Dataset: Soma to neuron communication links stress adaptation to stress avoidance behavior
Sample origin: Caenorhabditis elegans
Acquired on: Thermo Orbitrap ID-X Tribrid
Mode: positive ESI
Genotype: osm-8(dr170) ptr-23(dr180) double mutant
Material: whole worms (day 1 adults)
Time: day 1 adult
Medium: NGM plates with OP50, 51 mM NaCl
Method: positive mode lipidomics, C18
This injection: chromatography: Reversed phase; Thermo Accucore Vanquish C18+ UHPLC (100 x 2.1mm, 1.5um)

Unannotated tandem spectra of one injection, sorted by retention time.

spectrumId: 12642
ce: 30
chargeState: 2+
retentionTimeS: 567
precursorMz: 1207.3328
masses: [184.0731, 645.4866, 828.5430, 619.4677, 524.3147, 769.4811, 780.5475, 525.3144, 743.4709, 632.3140, 504.3519]
heights: [100.0, 17.1, 14.8, 11.3, 10.3, 9.3, 8.9, 8.1, 8.0, 6.7, 6.4]

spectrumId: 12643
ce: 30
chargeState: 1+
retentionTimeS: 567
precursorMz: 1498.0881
masses: [184.0730, 1252.1088, 353.5683]
heights: [100.0, 6.0, 5.2]

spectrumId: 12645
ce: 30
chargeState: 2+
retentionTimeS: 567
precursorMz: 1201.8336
masses: [184.0732, 645.4891, 828.5533, 524.3154, 829.5465, 790.5389, 866.7692, 252.1595, 389.4266]
heights: [100.0, 17.5, 17.5, 10.6, 9.8, 8.8, 8.3, 8.1, 7.8]

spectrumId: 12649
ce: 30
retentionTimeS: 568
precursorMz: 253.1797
masses: [218.2338, 241.2982, 213.1266, 152.0683]
heights: [100.0, 94.1, 88.9, 80.5]

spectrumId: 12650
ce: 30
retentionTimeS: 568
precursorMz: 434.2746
masses: [328.8942, 120.9384, 313.1482, 333.8533, 107.9704]
heights: [100.0, 90.6, 81.7, 80.5, 79.3]

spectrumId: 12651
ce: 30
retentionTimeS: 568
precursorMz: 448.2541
masses: [155.0875, 285.2090, 59.0910, 109.8437, 433.4807]
heights: [100.0, 96.8, 90.5, 89.1, 88.3]

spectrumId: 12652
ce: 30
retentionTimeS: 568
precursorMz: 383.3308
masses: [383.3292, 309.1681]
heights: [100.0, 30.4]

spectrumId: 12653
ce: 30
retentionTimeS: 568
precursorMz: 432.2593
masses: [93.1017, 87.3509, 138.7235]
heights: [100.0, 91.0, 88.8]

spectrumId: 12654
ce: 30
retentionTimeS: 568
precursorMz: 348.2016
masses: [87.2005, 57.3378, 187.9083, 158.5774, 104.4739, 60.0027]
heights: [100.0, 98.6, 87.5, 87.4, 86.3, 81.1]

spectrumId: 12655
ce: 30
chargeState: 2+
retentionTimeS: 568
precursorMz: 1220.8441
masses: [184.0732, 645.4861, 828.5479, 769.4799, 806.5692, 829.5568, 524.3147, 646.4879, 770.4832, 504.3442, 185.0784, 525.3215]
heights: [100.0, 31.7, 22.6, 14.6, 13.4, 13.4, 11.6, 9.3, 8.2, 6.3, 5.4, 5.2]

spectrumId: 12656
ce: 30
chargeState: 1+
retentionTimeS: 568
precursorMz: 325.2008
masses: [52.9587, 123.0799]
heights: [100.0, 88.9]

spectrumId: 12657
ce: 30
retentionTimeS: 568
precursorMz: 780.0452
masses: [184.0732, 86.0963]
heights: [100.0, 3.1]

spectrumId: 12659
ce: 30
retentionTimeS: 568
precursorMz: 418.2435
masses: [175.9077, 119.2495, 72.7779, 87.6900, 176.0890, 54.3613]
heights: [100.0, 90.3, 89.6, 88.5, 85.8, 81.2]

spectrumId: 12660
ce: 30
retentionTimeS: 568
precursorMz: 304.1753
masses: [226.7630, 94.0299, 291.0851]
heights: [100.0, 82.0, 81.4]

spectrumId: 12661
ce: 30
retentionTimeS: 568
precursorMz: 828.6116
masses: [645.4849, 146.9815, 769.4762, 646.4879, 623.5034, 339.2893, 770.4821, 487.2210]
heights: [100.0, 56.5, 26.8, 15.2, 9.2, 6.5, 4.2, 4.0]

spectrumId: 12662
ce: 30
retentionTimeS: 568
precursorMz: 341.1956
masses: [101.3438, 67.1598, 70.4960, 110.7558, 73.9172]
heights: [100.0, 92.8, 91.7, 90.5, 86.6]

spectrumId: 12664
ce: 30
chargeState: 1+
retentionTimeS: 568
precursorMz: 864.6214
masses: [184.0732, 806.5684]
heights: [100.0, 5.3]

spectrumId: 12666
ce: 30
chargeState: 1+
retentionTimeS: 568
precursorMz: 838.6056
masses: [184.0731, 681.4631, 256.6418, 193.6025, 160.6875, 187.1599]
heights: [100.0, 7.7, 6.6, 6.1, 5.8, 5.5]

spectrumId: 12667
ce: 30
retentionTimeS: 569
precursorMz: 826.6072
masses: [184.0731, 504.3515, 728.4989, 524.3206, 514.6895, 92.9208]
heights: [100.0, 12.2, 10.0, 9.7, 8.1, 8.0]

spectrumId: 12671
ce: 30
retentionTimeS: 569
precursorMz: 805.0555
masses: [184.0730, 86.0963]
heights: [100.0, 4.5]

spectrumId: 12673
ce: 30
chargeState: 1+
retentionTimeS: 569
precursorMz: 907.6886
masses: [184.0747, 777.7571, 188.9779, 278.4059, 97.4759, 164.4930]
heights: [100.0, 37.2, 35.6, 33.2, 31.5, 30.3]

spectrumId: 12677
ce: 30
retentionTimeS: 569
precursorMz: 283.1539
masses: [62.5181, 68.8480, 62.4711, 63.8326, 66.2763, 72.0022, 107.2162, 131.4703, 140.4179, 73.9585]
heights: [100.0, 98.0, 96.3, 96.2, 94.4, 94.0, 91.6, 90.3, 87.3, 82.1]

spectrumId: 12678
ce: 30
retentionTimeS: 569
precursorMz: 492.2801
masses: [55.2276, 185.9314, 59.3748, 154.9878, 116.0932]
heights: [100.0, 99.0, 94.1, 92.0, 80.2]

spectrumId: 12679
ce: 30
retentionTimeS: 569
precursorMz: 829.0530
masses: [645.4848, 146.9816, 646.4883, 769.4764, 770.4808, 623.5027, 339.2892, 624.5090, 487.2207, 95.0853]
heights: [100.0, 71.1, 44.8, 26.1, 13.6, 10.5, 7.0, 4.8, 4.1, 3.3]

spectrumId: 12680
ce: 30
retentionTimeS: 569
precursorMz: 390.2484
masses: [149.0234, 67.7983, 174.9969, 83.3586, 103.3868]
heights: [100.0, 16.4, 16.2, 15.6, 15.3]

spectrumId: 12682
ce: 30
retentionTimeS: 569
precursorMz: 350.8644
masses: [84.1768, 256.7734, 51.6724, 178.0974]
heights: [100.0, 92.1, 91.6, 86.2]

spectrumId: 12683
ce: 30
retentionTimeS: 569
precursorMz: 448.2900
masses: [117.1983, 168.0788, 211.5844, 179.6826, 98.4018, 81.0813, 120.3730, 290.4055]
heights: [100.0, 96.2, 90.3, 89.6, 89.3, 83.2, 80.5, 78.0]

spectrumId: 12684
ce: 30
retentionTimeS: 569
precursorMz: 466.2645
masses: [262.0687, 180.0006, 123.4611, 155.0914, 120.7133, 147.4228, 79.2714, 62.3723]
heights: [100.0, 99.9, 99.9, 98.6, 97.7, 87.6, 86.9, 85.4]

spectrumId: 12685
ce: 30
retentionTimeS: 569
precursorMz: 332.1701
masses: [90.3746, 104.7656, 61.3133, 138.6217]
heights: [100.0, 85.4, 81.4, 81.1]

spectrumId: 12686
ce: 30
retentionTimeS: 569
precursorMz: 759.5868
masses: [184.0733, 185.0765, 186.0776, 570.5472, 575.5844, 86.0963, 114.1476]
heights: [100.0, 36.3, 17.9, 5.4, 4.8, 4.7, 3.9]

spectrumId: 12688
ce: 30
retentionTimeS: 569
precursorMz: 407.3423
masses: [95.0854, 163.1303, 346.8349, 344.1293]
heights: [100.0, 77.2, 64.8, 64.6]

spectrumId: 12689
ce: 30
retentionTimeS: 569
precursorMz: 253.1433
masses: [96.7958, 91.8269, 63.6982, 193.1581, 78.5797, 197.6809, 93.7134, 97.2267, 102.8740]
heights: [100.0, 97.8, 95.3, 93.1, 91.7, 88.1, 83.3, 82.9, 80.9]

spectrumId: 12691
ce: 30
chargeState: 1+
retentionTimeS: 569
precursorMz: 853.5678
masses: [268.0578, 143.1737, 737.3422, 252.1731, 154.0407]
heights: [100.0, 99.6, 94.0, 92.0, 90.9]

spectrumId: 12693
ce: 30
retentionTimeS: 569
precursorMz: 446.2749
masses: [402.1945, 284.2325, 89.1306, 99.1053]
heights: [100.0, 95.7, 94.8, 86.8]

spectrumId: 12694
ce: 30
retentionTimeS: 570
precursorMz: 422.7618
masses: [341.1789, 119.9604, 165.9901, 55.7823]
heights: [100.0, 39.5, 36.4, 35.2]

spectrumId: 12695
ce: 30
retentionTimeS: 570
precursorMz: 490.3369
masses: [250.7524, 112.9734, 204.2384, 247.8134, 207.1093, 240.0770, 239.8959]
heights: [100.0, 81.3, 73.3, 71.7, 65.6, 65.5, 65.2]

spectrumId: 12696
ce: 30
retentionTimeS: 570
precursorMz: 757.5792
masses: [184.0731, 185.0764, 86.0963]
heights: [100.0, 13.8, 3.1]

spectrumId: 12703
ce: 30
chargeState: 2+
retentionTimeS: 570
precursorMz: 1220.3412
masses: [184.0730, 645.4829, 828.5483, 646.4879, 769.4828, 524.3146, 829.5558, 806.5696, 770.4827, 504.3486, 807.5734, 185.0767, 184.0523, 647.4973]
heights: [100.0, 28.7, 22.4, 16.9, 16.0, 13.1, 12.8, 11.9, 9.5, 7.8, 7.5, 6.9, 5.4, 5.0]

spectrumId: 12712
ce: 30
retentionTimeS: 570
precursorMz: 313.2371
masses: [154.3591, 271.9974, 54.8431, 97.4689, 256.0874, 87.9549]
heights: [100.0, 94.5, 86.3, 85.2, 84.7, 77.4]

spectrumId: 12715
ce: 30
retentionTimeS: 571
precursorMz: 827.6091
masses: [645.4850, 146.9816, 769.4771, 623.5061, 339.2903, 487.2235, 184.0733]
heights: [100.0, 50.4, 30.5, 8.4, 6.4, 5.5, 3.8]

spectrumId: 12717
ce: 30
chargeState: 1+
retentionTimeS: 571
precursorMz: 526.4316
masses: [280.2368, 67.5068, 512.8744, 119.2213, 78.7063]
heights: [100.0, 97.4, 94.0, 85.9, 77.6]

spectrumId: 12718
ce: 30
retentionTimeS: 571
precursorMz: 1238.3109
masses: [184.0734, 524.3143, 504.3435, 525.3149, 363.9840, 198.0903, 359.8808, 878.0416, 444.9463, 528.8691]
heights: [100.0, 70.0, 41.2, 23.0, 21.1, 12.8, 11.1, 10.1, 9.3, 9.0]

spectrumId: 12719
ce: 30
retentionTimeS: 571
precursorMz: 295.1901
masses: [240.0844, 85.9746, 71.1529, 66.7963, 192.3036, 128.7652, 106.5651]
heights: [100.0, 94.3, 92.3, 91.1, 89.9, 87.3, 87.1]

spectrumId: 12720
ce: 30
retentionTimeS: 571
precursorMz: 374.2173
masses: [105.5605, 55.2180, 63.4613]
heights: [100.0, 89.7, 86.5]

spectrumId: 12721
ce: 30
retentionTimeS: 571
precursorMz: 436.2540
masses: [394.6738, 140.8329, 50.0694, 62.0734]
heights: [100.0, 99.3, 95.0, 87.6]

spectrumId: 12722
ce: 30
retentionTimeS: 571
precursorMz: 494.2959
masses: [121.0859, 256.6669, 61.3129, 56.8739, 196.2504, 240.4833, 60.5749]
heights: [100.0, 92.4, 90.7, 88.5, 83.8, 79.3, 73.4]

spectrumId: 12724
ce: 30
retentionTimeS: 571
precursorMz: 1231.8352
masses: [645.4878, 769.4772, 146.9817, 828.5464, 646.4905, 770.4881, 829.5520, 306.6686, 1199.9246, 284.2018, 458.9621, 383.0057]
heights: [100.0, 48.5, 47.1, 45.8, 41.2, 18.4, 16.7, 12.3, 11.1, 10.7, 9.5, 8.8]

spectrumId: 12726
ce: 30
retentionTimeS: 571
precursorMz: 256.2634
masses: [256.2635, 140.0889, 192.9936, 152.1087, 71.8896]
heights: [100.0, 16.8, 16.2, 14.6, 13.9]

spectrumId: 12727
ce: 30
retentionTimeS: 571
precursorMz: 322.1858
masses: [81.7059, 94.6807, 61.5108, 67.6005, 149.4973, 73.0469, 87.2950, 64.1546]
heights: [100.0, 89.8, 87.1, 86.9, 84.5, 81.9, 73.1, 71.2]

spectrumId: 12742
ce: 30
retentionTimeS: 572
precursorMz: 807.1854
masses: [184.0732, 185.0764, 86.0962]
heights: [100.0, 4.3, 3.7]

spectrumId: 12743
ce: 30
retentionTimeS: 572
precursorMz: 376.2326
masses: [59.6103, 319.6263, 142.7290, 72.1346]
heights: [100.0, 96.9, 95.9, 89.5]

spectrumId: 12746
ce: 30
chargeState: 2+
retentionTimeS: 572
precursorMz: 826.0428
masses: [524.3189, 504.3490, 184.0736, 525.3160, 505.3539, 844.5118, 472.0964]
heights: [100.0, 83.7, 72.5, 29.2, 29.0, 27.4, 21.6]

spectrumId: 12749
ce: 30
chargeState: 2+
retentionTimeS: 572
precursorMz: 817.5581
masses: [184.0731, 185.0766, 645.4868, 646.4924, 524.3152, 830.5583, 504.3431, 647.4979, 770.4818, 829.5583]
heights: [100.0, 6.4, 6.3, 5.7, 4.4, 4.0, 3.8, 3.4, 3.2, 3.1]

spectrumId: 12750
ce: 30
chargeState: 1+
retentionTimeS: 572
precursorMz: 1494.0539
masses: [184.0731, 807.5719, 594.5862, 185.0769, 539.8527]
heights: [100.0, 5.6, 4.3, 4.0, 3.2]

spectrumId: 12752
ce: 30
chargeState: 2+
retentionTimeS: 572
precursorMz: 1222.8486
masses: [184.0731, 189.7703, 242.2704, 365.4296, 180.0653, 292.9001, 399.2978, 242.4287]
heights: [100.0, 24.1, 19.8, 18.8, 18.6, 17.9, 17.7, 17.3]

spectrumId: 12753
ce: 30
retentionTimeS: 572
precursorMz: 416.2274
masses: [366.0274, 301.2035, 75.8826, 135.1448]
heights: [100.0, 94.9, 93.6, 93.4]

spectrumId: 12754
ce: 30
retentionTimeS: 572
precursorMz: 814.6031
masses: [184.0737, 190.8230, 721.5939, 138.0453]
heights: [100.0, 26.9, 25.3, 24.6]

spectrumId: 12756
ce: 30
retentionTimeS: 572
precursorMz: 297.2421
masses: [141.7116, 282.6971, 161.8231, 120.6180, 77.8077, 288.5444]
heights: [100.0, 97.3, 95.8, 91.8, 85.9, 85.4]

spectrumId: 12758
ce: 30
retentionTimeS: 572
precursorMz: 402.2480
masses: [283.7969, 112.6050, 142.4904, 77.6089]
heights: [100.0, 93.6, 90.0, 82.8]

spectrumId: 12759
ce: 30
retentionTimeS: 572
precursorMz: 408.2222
masses: [151.7500, 105.0900, 109.2788, 99.7169]
heights: [100.0, 98.4, 96.5, 89.3]

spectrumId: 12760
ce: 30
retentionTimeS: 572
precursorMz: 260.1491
masses: [225.2190, 58.6442]
heights: [100.0, 96.9]

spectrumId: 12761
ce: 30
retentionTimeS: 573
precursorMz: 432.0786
masses: [228.3042, 95.5459, 85.6265, 61.8872, 109.3013]
heights: [100.0, 87.5, 84.7, 80.8, 80.0]

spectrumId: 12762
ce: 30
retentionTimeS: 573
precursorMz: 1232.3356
masses: [645.4877, 146.9816, 646.4907, 769.4756, 770.4819, 828.5573, 829.5604, 623.5091, 453.2360, 145.0108, 226.1115, 324.4033, 184.0731]
heights: [100.0, 57.8, 55.7, 36.6, 34.0, 32.0, 27.3, 18.0, 12.8, 11.1, 10.7, 9.8, 9.1]

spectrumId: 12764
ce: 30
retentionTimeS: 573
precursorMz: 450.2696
masses: [232.1543, 432.0332, 168.2098, 175.9495, 198.1249, 88.1114]
heights: [100.0, 100.0, 91.9, 91.9, 86.9, 86.1]

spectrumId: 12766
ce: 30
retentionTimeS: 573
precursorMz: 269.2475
masses: [178.5783, 204.2563]
heights: [100.0, 94.1]

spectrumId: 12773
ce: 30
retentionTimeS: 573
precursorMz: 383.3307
masses: [383.3290, 126.7975, 106.7755, 56.7009, 59.8885]
heights: [100.0, 31.2, 29.5, 29.4, 29.3]

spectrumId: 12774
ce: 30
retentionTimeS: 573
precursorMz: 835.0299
masses: [184.0732, 524.3124, 504.3438, 185.0773, 186.0775, 125.0003, 104.1071, 385.1888, 525.3207, 121.1027, 364.6765, 132.0171]
heights: [100.0, 38.2, 25.8, 19.1, 7.2, 6.9, 6.4, 6.3, 6.2, 5.8, 5.4, 5.4]

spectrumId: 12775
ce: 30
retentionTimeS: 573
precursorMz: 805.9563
masses: [184.0732, 86.0962]
heights: [100.0, 3.0]

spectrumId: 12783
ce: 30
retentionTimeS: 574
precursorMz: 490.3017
masses: [108.4785, 353.4555, 63.4832, 90.8275, 68.3554]
heights: [100.0, 99.3, 91.9, 91.3, 87.5]

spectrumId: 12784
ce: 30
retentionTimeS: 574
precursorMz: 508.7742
masses: [81.0699, 88.1122, 154.0978, 288.0382]
heights: [100.0, 92.9, 88.4, 79.2]

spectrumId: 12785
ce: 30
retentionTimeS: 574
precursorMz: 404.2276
masses: [330.6670, 278.0651, 62.8223]
heights: [100.0, 90.0, 89.5]

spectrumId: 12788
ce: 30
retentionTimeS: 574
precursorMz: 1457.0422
masses: [184.0731, 391.5050, 197.8078]
heights: [100.0, 11.1, 9.9]

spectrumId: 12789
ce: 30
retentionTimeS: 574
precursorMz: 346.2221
masses: [190.1781, 157.2258, 121.0111, 151.0336, 323.6061, 130.1854, 68.3269]
heights: [100.0, 77.7, 71.4, 71.0, 70.0, 69.2, 63.5]

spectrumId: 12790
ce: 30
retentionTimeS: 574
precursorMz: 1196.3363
masses: [184.0723, 536.1946, 126.6430, 282.0824]
heights: [100.0, 17.0, 16.1, 15.4]

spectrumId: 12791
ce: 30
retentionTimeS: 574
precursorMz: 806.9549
masses: [184.0732, 185.0764, 86.0963]
heights: [100.0, 3.5, 3.3]

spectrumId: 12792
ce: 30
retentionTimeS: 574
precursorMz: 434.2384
masses: [359.5531, 307.4040, 66.8204, 349.0214, 59.5097, 55.3302, 98.5340, 97.3270, 55.4524, 90.1538]
heights: [100.0, 82.2, 72.8, 70.8, 69.2, 69.1, 66.1, 64.8, 62.1, 60.8]

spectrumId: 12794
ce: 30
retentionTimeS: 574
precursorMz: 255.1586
masses: [203.0236, 90.5538, 87.7828, 74.1658]
heights: [100.0, 90.3, 89.6, 88.8]

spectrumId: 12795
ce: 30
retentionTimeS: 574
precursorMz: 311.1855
masses: [72.0983, 142.4100, 118.0721, 132.2555, 89.7016]
heights: [100.0, 92.0, 91.8, 88.7, 84.3]

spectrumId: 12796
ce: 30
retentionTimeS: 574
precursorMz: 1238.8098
masses: [184.0733, 524.3137, 504.3463, 525.3193, 505.3507, 198.0898, 988.4961, 786.6251, 181.0263, 211.1461]
heights: [100.0, 76.2, 48.2, 30.0, 21.4, 16.0, 14.2, 13.0, 11.8, 11.4]

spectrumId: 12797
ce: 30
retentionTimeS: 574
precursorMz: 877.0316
masses: [158.5010, 93.6647, 180.7175, 168.6476]
heights: [100.0, 96.9, 93.7, 86.1]

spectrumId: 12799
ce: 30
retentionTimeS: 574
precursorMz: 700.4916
masses: [559.4727, 317.0194, 560.4792, 90.9672, 514.1573, 119.0857]
heights: [100.0, 32.3, 32.2, 30.7, 29.3, 28.4]

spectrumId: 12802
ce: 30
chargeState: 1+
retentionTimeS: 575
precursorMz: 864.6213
masses: [184.0732, 806.5683]
heights: [100.0, 5.8]

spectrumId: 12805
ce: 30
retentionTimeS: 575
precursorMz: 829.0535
masses: [645.4849, 146.9816, 646.4880, 769.4761, 770.4799, 623.5042, 339.2885, 487.2201, 624.5063]
heights: [100.0, 68.9, 47.6, 25.6, 12.2, 9.6, 6.4, 4.9, 4.4]

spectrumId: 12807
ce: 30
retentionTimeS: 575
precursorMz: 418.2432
masses: [237.5565, 141.0469, 57.6695, 58.2186, 85.4385]
heights: [100.0, 91.4, 87.7, 85.4, 80.8]

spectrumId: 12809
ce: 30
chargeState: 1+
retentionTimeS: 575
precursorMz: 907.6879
masses: [184.0726, 723.9932, 733.7465, 768.0964, 540.3971, 496.3149]
heights: [100.0, 70.0, 69.9, 67.8, 59.7, 57.6]

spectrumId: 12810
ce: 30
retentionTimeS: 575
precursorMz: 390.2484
masses: [149.0231, 71.0855, 371.7530, 248.8692]
heights: [100.0, 26.3, 18.5, 18.2]

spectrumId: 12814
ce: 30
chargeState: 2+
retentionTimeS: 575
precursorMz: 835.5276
masses: [184.0729, 524.3146, 504.3462, 824.5446]
heights: [100.0, 83.4, 46.9, 16.5]

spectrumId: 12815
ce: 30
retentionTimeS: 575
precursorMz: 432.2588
masses: [88.1119, 72.6197, 103.0817, 165.3017, 110.7356, 206.5560]
heights: [100.0, 82.2, 81.6, 80.4, 79.3, 71.3]

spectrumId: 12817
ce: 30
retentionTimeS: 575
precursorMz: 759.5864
masses: [184.0730, 185.0765, 570.5494, 186.0785, 201.1444, 254.9463, 292.2284]
heights: [100.0, 27.8, 18.4, 16.6, 3.8, 3.7, 3.4]

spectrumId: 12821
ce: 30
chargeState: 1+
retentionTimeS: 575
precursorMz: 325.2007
masses: [237.3077, 166.0676, 112.1071, 91.5446, 185.0606, 177.3975, 77.1862]
heights: [100.0, 99.2, 97.0, 94.5, 93.5, 85.3, 82.6]

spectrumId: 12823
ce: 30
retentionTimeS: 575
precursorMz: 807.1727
masses: [184.0733, 185.0765, 86.0962]
heights: [100.0, 4.5, 3.0]
